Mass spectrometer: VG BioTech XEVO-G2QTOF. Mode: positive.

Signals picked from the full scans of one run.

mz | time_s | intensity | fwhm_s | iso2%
227.200 | 652 | 3.0e2 | 9 | -
223.987 | 652 | 2.9e2 | 9 | -
173.129 | 652 | 2.2e2 | 3 | -
452.382 | 652 | 2.0e2 | 6 | -
407.345 | 652 | 1.2e2 | 6 | -
363.313 | 652 | 2.5e2 | 5 | -
553.427 | 652 | 2.3e2 | 5 | -
354.416 | 652 | 2.2e2 | 4 | -
109.100 | 652 | 1.9e2 | 4 | -
319.290 | 652 | 1.7e2 | 5 | -
139.985 | 652 | 1.5e2 | 3 | -
242.282 | 652 | 1.2e2 | 3 | -
171.152 | 652 | 3.6e2 | 4 | -
153.134 | 652 | 2.4e2 | 4 | -
445.116 | 652 | 2.4e2 | 4 | -
182.958 | 652 | 2.0e2 | 8 | -
158.153 | 653 | 2.1e2 | 2 | -
571.448 | 653 | 1.6e2 | 3 | -
641.492 | 653 | 1.4e2 | 4 | -
512.413 | 653 | 1.3e2 | 6 | -
251.045 | 653 | 1.3e2 | 7 | -
253.217 | 653 | 1.3e2 | 5 | -
297.243 | 653 | 3.9e2 | 14 | -
299.259 | 653 | 2.3e2 | 4 | -
547.364 | 653 | 2.2e2 | 1 | -
223.062 | 653 | 2.2e2 | 4 | -
715.201 | 653 | 2.2e2 | 8 | -
284.907 | 653 | 2.1e2 | 4 | -
297.080 | 653 | 2.0e2 | 3 | -
95.085 | 653 | 1.6e2 | 9 | -
716.188 | 653 | 1.5e2 | 4 | -
510.421 | 653 | 1.4e2 | 4 | -
123.119 | 653 | 1.1e2 | 5 | -
335.198 | 653 | 1.1e2 | 2 | -
790.586 | 654 | 2.9e2 | 6 | -
571.615 | 654 | 1.8e2 | 4 | -
554.459 | 654 | 1.5e2 | 10 | -
465.364 | 654 | 1.4e2 | 4 | -
421.371 | 654 | 1.4e2 | 3 | -
265.253 | 654 | 4.0e2 | 9 | -
466.408 | 654 | 3.4e2 | 7 | -
407.336 | 654 | 1.9e2 | 9 | -
790.567 | 654 | 1.8e2 | 4 | -
459.321 | 654 | 1.7e2 | 3 | -
590.423 | 654 | 1.7e2 | 4 | -
685.515 | 654 | 1.6e2 | 6 | -
811.514 | 654 | 1.2e2 | 5 | -
767.497 | 654 | 1.1e2 | 4 | -
746.550 | 655 | 2.8e2 | 8 | -
299.256 | 655 | 2.0e2 | 6 | -
137.132 | 655 | 1.6e2 | 4 | -
459.302 | 655 | 1.5e2 | 3 | -
547.373 | 655 | 1.4e2 | 8 | -
256.260 | 655 | 1.3e2 | 7 | -
510.433 | 655 | 2.8e2 | 9 | -
236.144 | 655 | 2.0e2 | 4 | -
130.161 | 655 | 1.8e2 | 3 | -
284.332 | 655 | 1.6e2 | 8 | -
394.341 | 655 | 1.4e2 | 6 | -
239.234 | 655 | 1.1e2 | 8 | -
547.354 | 656 | 3.5e2 | 5 | -
373.252 | 656 | 3.2e2 | 5 | -
109.098 | 656 | 2.6e2 | 6 | -
571.361 | 656 | 2.4e2 | 8 | -
178.947 | 656 | 2.4e2 | 8 | -
282.270 | 656 | 2.3e2 | 5 | -
526.404 | 656 | 2.2e2 | 5 | -
526.447 | 656 | 2.0e2 | 9 | -
502.368 | 656 | 1.2e2 | 4 | -
135.117 | 656 | 1.1e2 | 8 | -
354.405 | 657 | 3.5e2 | 6 | -
659.512 | 657 | 2.3e2 | 16 | -
268.077 | 657 | 1.8e2 | 8 | -
195.127 | 657 | 1.8e2 | 9 | -
267.229 | 657 | 1.7e2 | 3 | -
97.102 | 657 | 1.5e2 | 3 | -
766.534 | 657 | 1.2e2 | 4 | -
527.428 | 658 | 2.7e2 | 6 | -
503.331 | 658 | 2.4e2 | 7 | -
109.103 | 658 | 2.2e2 | 13 | -
151.096 | 658 | 2.2e2 | 8 | -
123.115 | 658 | 2.0e2 | 9 | -
571.473 | 658 | 1.4e2 | 12 | -
459.295 | 658 | 1.2e2 | 6 | -
422.347 | 658 | 1.1e2 | 7 | -
391.281 | 659 | 3.4e2 | 11 | -
235.137 | 659 | 2.6e2 | 6 | -
422.354 | 659 | 2.6e2 | 12 | -
747.569 | 659 | 2.1e2 | 5 | -
690.448 | 659 | 2.0e2 | 7 | -
112.018 | 659 | 1.8e2 | 5 | -
468.388 | 659 | 1.6e2 | 10 | -
289.182 | 659 | 1.4e2 | 4 | -
723.471 | 659 | 1.4e2 | 9 | -
187.127 | 660 | 2.6e2 | 10 | -
170.096 | 660 | 2.2e2 | 13 | -
571.455 | 660 | 2.1e2 | 7 | -
237.220 | 660 | 2.0e2 | 5 | -
600.474 | 660 | 1.4e2 | 16 | -
546.403 | 660 | 1.2e2 | 12 | -
